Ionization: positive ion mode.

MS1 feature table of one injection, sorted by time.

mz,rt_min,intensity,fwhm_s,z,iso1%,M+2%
641.898,4.17,3.8e4,2,-,-,-
959.834,4.17,3.7e4,2,-,-,-
640.054,4.17,3.6e4,1,-,-,-
550.770,4.17,3.4e4,2,-,-,-
552.924,4.17,3.2e4,2,-,-,-
649.578,4.18,8.6e4,2,-,-,-
644.740,4.18,8.6e4,3,-,-,-
650.232,4.18,8.3e4,3,2,41,-
653.731,4.18,8.3e4,2,3,108,-
780.077,4.18,7.6e4,2,-,-,-
657.734,4.18,7.3e4,3,2,50,-
780.477,4.18,7.1e4,2,-,-,-
789.083,4.18,7.0e4,2,1,42,-
779.488,4.18,7.0e4,2,-,-,-
643.726,4.18,7.0e4,3,3,63,-
642.722,4.18,6.4e4,3,3,113,-
788.884,4.18,6.3e4,2,1,43,-
958.339,4.18,5.2e4,2,2,93,-
555.917,4.18,5.2e4,3,-,-,-
969.351,4.18,5.2e4,2,2,69,-
645.406,4.18,5.1e4,3,-,-,-
788.686,4.18,4.9e4,2,-,-,-
562.636,4.18,4.8e4,3,-,-,-
969.598,4.18,4.6e4,2,-,-,-
563.771,4.18,4.5e4,2,-,-,-
556.204,4.18,4.5e4,3,-,-,-
778.884,4.18,4.4e4,2,-,-,-
656.584,4.18,4.3e4,2,-,-,-
561.644,4.18,4.2e4,2,-,-,-
563.065,4.18,4.2e4,3,-,-,-
561.931,4.18,4.1e4,2,-,-,-
561.788,4.18,4.1e4,2,-,-,-
784.487,4.18,4.0e4,1,-,-,-
560.060,4.18,4.0e4,2,-,-,-
789.485,4.18,3.9e4,2,-,-,-
569.213,4.18,3.6e4,2,-,-,-
566.920,4.18,3.4e4,2,-,-,-
560.771,4.18,3.4e4,1,-,-,-
658.404,4.18,3.4e4,4,3,147,-
802.493,4.18,2.6e4,2,-,-,-
787.891,4.18,8.5e4,2,-,-,-
653.902,4.18,8.3e4,3,3,89,-
664.092,4.18,8.1e4,2,2,46,-
568.783,4.18,7.4e4,3,1,46,-
575.784,4.18,6.8e4,3,-,-,-
574.784,4.18,6.5e4,3,-,-,-
568.928,4.18,6.4e4,2,-,-,-
659.412,4.18,6.4e4,2,-,-,-
788.293,4.18,6.3e4,2,-,-,-
562.350,4.18,6.3e4,3,-,-,-
657.570,4.18,6.0e4,3,3,64,-
797.098,4.18,5.9e4,2,-,-,-
667.418,4.18,5.8e4,3,-,-,-
569.353,4.18,5.8e4,3,-,-,-
797.887,4.18,5.4e4,2,-,-,-
664.417,4.18,5.3e4,3,3,98,-
559.919,4.18,5.2e4,2,-,-,-
568.083,4.18,5.2e4,2,-,-,-
797.493,4.18,5.1e4,3,-,-,-
569.497,4.18,5.1e4,2,-,-,-
991.611,4.18,5.0e4,2,-,-,-
980.355,4.18,4.8e4,2,2,71,-
559.773,4.18,4.8e4,2,-,-,-
980.606,4.18,4.7e4,2,-,-,-
563.208,4.18,4.7e4,2,-,-,-
665.242,4.18,4.7e4,2,-,-,-
571.786,4.18,4.6e4,2,-,-,-
991.359,4.18,4.4e4,3,2,85,-
789.285,4.18,4.3e4,2,-,-,-
562.208,4.18,4.3e4,2,-,-,-
662.233,4.18,4.1e4,2,-,-,-
787.689,4.18,4.0e4,2,-,-,-
798.089,4.18,3.9e4,2,-,-,-
566.351,4.18,3.9e4,3,-,-,-
655.729,4.18,3.3e4,1,2,92,-
567.790,4.18,3.1e4,2,-,-,-
670.738,4.18,2.7e4,2,-,-,-
664.246,4.19,8.6e4,3,2,60,-
581.219,4.19,8.5e4,3,-,-,-
568.639,4.19,8.0e4,3,-,-,-
796.898,4.19,7.5e4,3,-,-,-
666.752,4.19,7.4e4,2,-,-,-
575.639,4.19,6.9e4,3,-,-,-
805.703,4.19,6.8e4,3,-,-,-
796.698,4.19,6.8e4,3,-,-,-
581.505,4.19,6.4e4,3,-,-,-
672.245,4.19,6.1e4,2,1,58,-
567.933,4.19,5.8e4,3,-,-,-
797.689,4.19,5.5e4,2,-,-,-
580.797,4.19,5.5e4,3,-,-,-
571.934,4.19,5.3e4,2,-,-,-
572.638,4.19,5.1e4,2,-,-,-
575.216,4.19,5.0e4,3,-,-,-
805.905,4.19,4.5e4,3,-,-,-
572.785,4.19,4.5e4,2,-,-,-
566.064,4.19,4.1e4,2,-,-,-
796.495,4.19,4.1e4,2,-,-,-
575.499,4.19,4.0e4,2,-,-,-
673.078,4.19,3.8e4,2,-,-,-
665.733,4.19,3.8e4,2,-,-,-
797.296,4.19,3.3e4,2,-,-,-
568.229,4.19,3.3e4,2,-,-,-
574.083,4.19,3.3e4,2,-,-,-
669.090,4.19,3.3e4,2,-,-,-
579.072,4.19,3.2e4,2,-,-,-
563.624,4.19,3.1e4,1,-,-,-
663.912,4.19,3.0e4,1,-,-,-
566.775,4.19,2.9e4,1,-,-,-
674.919,4.19,8.3e4,3,3,141,-
678.921,4.19,8.1e4,4,1,33,-
575.074,4.19,7.9e4,3,-,-,-
674.096,4.19,7.5e4,2,3,154,-
578.784,4.19,6.6e4,2,1,50,-
678.755,4.19,6.6e4,3,2,47,-
581.930,4.19,6.5e4,3,-,-,-
580.655,4.19,6.5e4,3,-,-,-
683.252,4.19,6.4e4,2,-,-,-
805.504,4.19,6.3e4,3,-,-,-
580.510,4.19,6.3e4,3,-,-,-
581.082,4.19,6.3e4,2,-,-,-
582.074,4.19,6.2e4,2,-,-,-
588.218,4.19,6.0e4,2,-,-,-
581.789,4.19,5.8e4,2,-,-,-
671.594,4.19,5.7e4,2,-,-,-
679.099,4.19,5.2e4,2,-,-,-
580.941,4.19,5.1e4,3,-,-,-
815.304,4.19,5.0e4,2,-,-,-
588.504,4.19,4.9e4,2,-,-,-
572.500,4.19,4.8e4,2,-,-,-
679.746,4.19,4.8e4,3,1,50,-
806.694,4.19,4.7e4,2,-,-,-
806.496,4.19,4.7e4,2,-,-,-
671.420,4.19,4.6e4,2,3,121,-
574.368,4.19,4.6e4,2,-,-,-
671.251,4.19,4.5e4,2,2,124,-
585.216,4.19,4.4e4,2,-,-,-
581.650,4.19,4.3e4,2,-,-,-
686.095,4.19,4.1e4,2,3,78,-
681.427,4.19,4.0e4,2,-,-,-
814.706,4.19,4.0e4,2,-,-,-
566.203,4.19,4.0e4,2,-,-,-
584.510,4.19,3.9e4,3,-,-,-
574.646,4.19,3.4e4,2,-,-,-
584.796,4.19,3.3e4,2,-,-,-
582.642,4.19,3.3e4,2,-,-,-
806.894,4.19,3.3e4,2,-,-,-
583.787,4.19,3.2e4,1,-,-,-
575.354,4.19,3.2e4,2,-,-,-
572.084,4.19,3.2e4,1,-,-,-
689.926,4.20,9.3e4,3,1,32,-
587.650,4.20,9.0e4,3,-,-,-
587.509,4.20,8.5e4,3,-,-,-
587.796,4.20,8.4e4,3,-,-,-
586.945,4.20,7.3e4,2,-,-,-
581.365,4.20,7.1e4,3,-,-,-
586.801,4.20,6.6e4,3,-,-,-
593.657,4.20,6.5e4,3,-,-,-
594.085,4.20,6.2e4,2,-,-,-
682.098,4.20,6.1e4,3,-,-,-
690.092,4.20,5.9e4,3,2,77,-
587.092,4.20,5.8e4,3,-,-,-
814.509,4.20,5.8e4,2,-,-,-
814.306,4.20,5.5e4,2,-,-,-
588.363,4.20,5.4e4,2,-,-,-
590.798,4.20,5.3e4,3,-,-,-
587.363,4.20,5.3e4,3,-,-,-
578.929,4.20,5.2e4,2,-,-,-
585.073,4.20,5.0e4,3,-,-,-
686.260,4.20,4.8e4,3,-,-,-
688.764,4.20,4.7e4,2,-,-,-
587.941,4.20,4.5e4,2,-,-,-
578.085,4.20,4.5e4,3,-,-,-
582.788,4.20,4.1e4,2,-,-,-
683.586,4.20,3.9e4,2,-,-,-
690.258,4.20,3.8e4,2,3,118,-
824.303,4.20,3.7e4,2,-,-,-
582.214,4.20,3.7e4,3,-,-,-
815.500,4.20,3.7e4,3,-,-,-
694.257,4.20,3.5e4,2,-,-,-
815.695,4.20,3.3e4,2,-,-,-
687.751,4.20,3.2e4,2,-,-,-
686.753,4.20,3.2e4,3,-,-,-
824.501,4.20,3.1e4,2,-,-,-
578.361,4.20,3.1e4,1,-,-,-
823.514,4.20,3.0e4,2,-,-,-
814.907,4.20,2.8e4,2,-,-,-
696.437,4.20,9.2e4,2,2,58,-
593.798,4.20,9.1e4,3,1,56,-
600.088,4.20,8.8e4,3,-,-,-
600.230,4.20,8.6e4,3,-,-,-
688.935,4.20,8.3e4,3,3,100,-
696.270,4.20,8.0e4,3,3,90,-
697.264,4.20,8.0e4,3,2,54,-
593.094,4.20,6.9e4,2,-,-,-
599.524,4.20,6.9e4,3,-,-,-
703.609,4.20,6.8e4,2,3,77,-
600.372,4.20,6.4e4,3,-,-,-
594.653,4.20,6.2e4,2,-,-,-
593.236,4.20,6.0e4,2,-,-,-
597.800,4.20,5.5e4,3,-,-,-
